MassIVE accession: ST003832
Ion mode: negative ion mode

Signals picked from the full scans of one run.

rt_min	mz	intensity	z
7.92	308.063	6.1e4	-
7.92	422.004	4.8e4	-
7.94	405.030	1.3e5	-
7.95	468.105	3.4e5	-
7.95	390.049	3.3e5	-
7.95	439.090	3.0e5	-
7.95	408.060	3.0e5	1
7.95	427.055	2.3e5	1
7.95	74.025	1.9e5	-
7.95	426.071	1.7e5	-
7.95	397.044	1.7e5	-
7.95	406.994	1.4e5	-
7.95	426.058	1.1e5	-
7.95	360.039	1.0e5	-
7.95	211.035	9.0e4	-
7.95	222.992	8.2e4	-
7.95	229.036	7.9e4	-
7.95	200.021	7.8e4	-
7.95	425.074	6.0e4	-
7.95	280.984	5.9e4	-
7.95	386.057	4.2e4	-
7.97	112.988	4.2e5	-
7.97	419.068	2.7e5	-
7.97	388.034	2.2e5	1
7.97	158.994	1.9e5	-
7.97	392.037	1.5e5	1
7.97	389.057	1.4e5	-
7.97	307.032	1.3e5	-
7.97	191.011	1.2e5	-
7.97	387.019	1.2e5	-
7.97	145.020	9.2e4	-
7.97	387.038	8.6e4	-
7.97	144.968	7.5e4	-
7.97	341.013	6.9e4	-
7.97	169.099	6.6e4	-
7.97	480.117	5.8e4	-
7.97	152.036	5.4e4	-
7.97	332.063	5.1e4	-
7.97	360.988	5.0e4	-
7.97	205.160	4.2e4	-
8.00	128.983	4.8e5	-
8.00	165.020	2.3e5	-
8.00	162.041	2.2e5	-
8.00	172.996	1.7e5	-
8.00	372.972	9.9e4	-
8.00	313.005	8.9e4	-
8.00	425.004	8.3e4	-
8.00	90.028	5.3e4	-
8.00	339.047	4.3e4	-
8.02	170.053	2.1e5	-
8.02	173.032	1.3e5	-
8.02	172.984	1.1e5	-
8.02	100.986	7.1e4	-
8.02	142.051	6.3e4	-
8.02	391.053	6.3e4	-
8.02	135.072	5.4e4	-
8.04	366.040	5.2e4	-
8.04	343.013	5.1e4	-
8.05	362.042	5.3e5	-
8.05	218.031	4.6e5	-
8.05	351.039	4.3e5	1
8.05	355.012	4.1e5	1
8.05	361.023	3.7e5	1
8.05	371.048	3.7e5	1
8.05	173.020	3.7e5	-
8.05	148.034	3.7e5	-
8.05	372.026	3.3e5	-
8.05	287.053	3.1e5	1
8.05	133.015	3.0e5	-
8.05	381.032	2.8e5	1
8.05	287.022	2.8e5	-
8.05	379.034	2.7e5	-
8.05	319.031	2.7e5	-
8.05	390.037	2.6e5	-
8.05	127.999	2.5e5	-
8.05	409.081	2.3e5	-
8.05	250.987	2.2e5	-
8.05	88.988	2.0e5	-
8.05	164.039	1.8e5	-
8.05	158.010	1.7e5	-
8.05	170.994	1.5e5	-
8.05	179.020	1.5e5	-
8.05	354.016	1.5e5	-
8.05	399.042	1.4e5	-
8.05	327.017	1.3e5	-
8.05	335.027	1.3e5	-
8.05	311.051	1.2e5	-
8.05	325.042	1.1e5	-
8.05	333.028	1.1e5	-
8.05	135.945	1.1e5	-
8.05	286.026	1.0e5	-
8.05	288.042	9.2e4	-
8.05	394.069	8.7e4	-
8.05	451.000	7.6e4	-
8.05	301.038	7.2e4	-
8.05	134.989	6.6e4	-
8.05	142.993	6.4e4	-
8.05	425.095	6.1e4	-
8.05	377.018	6.1e4	-
8.05	104.036	5.9e4	-
8.05	543.012	5.9e4	-
8.05	389.018	5.7e4	-
8.05	565.008	5.6e4	-
8.05	406.032	5.5e4	-
8.05	332.032	5.5e4	-
8.05	395.084	5.4e4	-
8.05	495.081	5.4e4	-
8.05	85.005	5.1e4	-
8.05	527.107	5.1e4	-
8.05	383.066	5.0e4	-
8.05	388.022	5.0e4	-
8.05	467.086	4.9e4	-
8.05	235.046	4.7e4	-
8.05	348.039	4.7e4	-
8.05	324.047	4.4e4	-
8.05	433.044	4.3e4	-
8.05	640.122	4.2e4	-
8.07	378.049	4.5e5	-
8.07	380.052	3.9e5	-
8.07	380.065	3.0e5	1
8.07	362.054	1.9e5	-
8.07	379.069	1.0e5	-
8.07	378.037	1.0e5	-
8.07	443.067	8.2e4	-
8.07	397.009	6.4e4	-
8.07	326.022	5.0e4	-
8.07	112.988	4.5e5	-
8.07	207.015	3.2e5	-
8.07	160.026	2.3e5	-
8.07	217.017	2.0e5	-
8.07	111.020	1.5e5	-
8.07	372.039	1.2e5	-
8.07	91.022	1.1e5	-
8.07	266.999	1.0e5	-
8.07	131.018	9.3e4	-
8.07	432.084	9.0e4	-
8.07	214.047	8.5e4	-
8.07	132.030	8.2e4	-
8.07	116.035	7.5e4	-
8.07	293.998	5.7e4	-
8.07	409.099	5.2e4	-
8.07	379.016	5.2e4	-
8.07	574.959	5.0e4	-
8.07	595.937	4.7e4	-
8.07	359.043	4.6e4	-
8.07	349.023	4.6e4	-
8.07	421.025	4.4e4	-
8.10	378.998	3.2e5	1
8.10	277.038	3.2e5	-
8.10	270.946	2.3e5	-
8.10	350.073	2.3e5	-
8.10	808.125	2.2e5	-
8.10	360.027	1.3e5	-
8.10	384.098	1.2e5	-
8.10	388.983	1.2e5	-
8.10	118.999	1.1e5	-
8.10	185.112	8.5e4	-
8.10	384.982	7.5e4	-
8.10	226.939	7.3e4	-
8.10	149.034	6.7e4	-
8.10	402.109	6.5e4	-
8.10	425.074	5.3e4	-
8.10	411.060	5.0e4	-
8.10	434.085	4.7e4	-
8.10	319.068	4.7e4	-
8.10	457.025	4.6e4	-
8.10	374.998	4.3e4	-
8.10	354.040	4.3e4	-
8.12	366.074	9.2e4	-
8.12	321.028	6.6e4	-
8.12	354.068	6.2e4	-
8.12	404.089	5.7e4	-
8.12	399.938	5.6e5	-
8.12	204.016	4.0e5	-
8.12	373.063	3.7e5	1
8.12	367.070	3.3e5	1
8.12	289.038	3.1e5	1
8.12	205.000	3.0e5	-
8.12	403.557	2.9e5	-
8.12	164.981	2.6e5	-
8.12	359.024	2.4e5	-
8.12	349.059	2.3e5	-
8.12	272.944	2.3e5	-
8.12	573.956	2.2e5	-
8.12	350.042	1.6e5	-
8.12	100.988	1.6e5	-
8.12	95.980	1.1e5	-
8.12	276.041	1.1e5	-
8.12	340.079	8.9e4	-
8.12	291.053	8.7e4	-
8.12	456.976	8.4e4	-
8.12	347.043	8.1e4	-
8.12	333.063	7.6e4	-
8.12	345.011	7.6e4	-
8.12	224.941	6.8e4	-
8.12	145.061	6.7e4	-
8.12	420.072	6.1e4	-
8.12	304.068	6.0e4	-
8.12	389.954	5.6e4	-
8.12	444.974	5.5e4	-
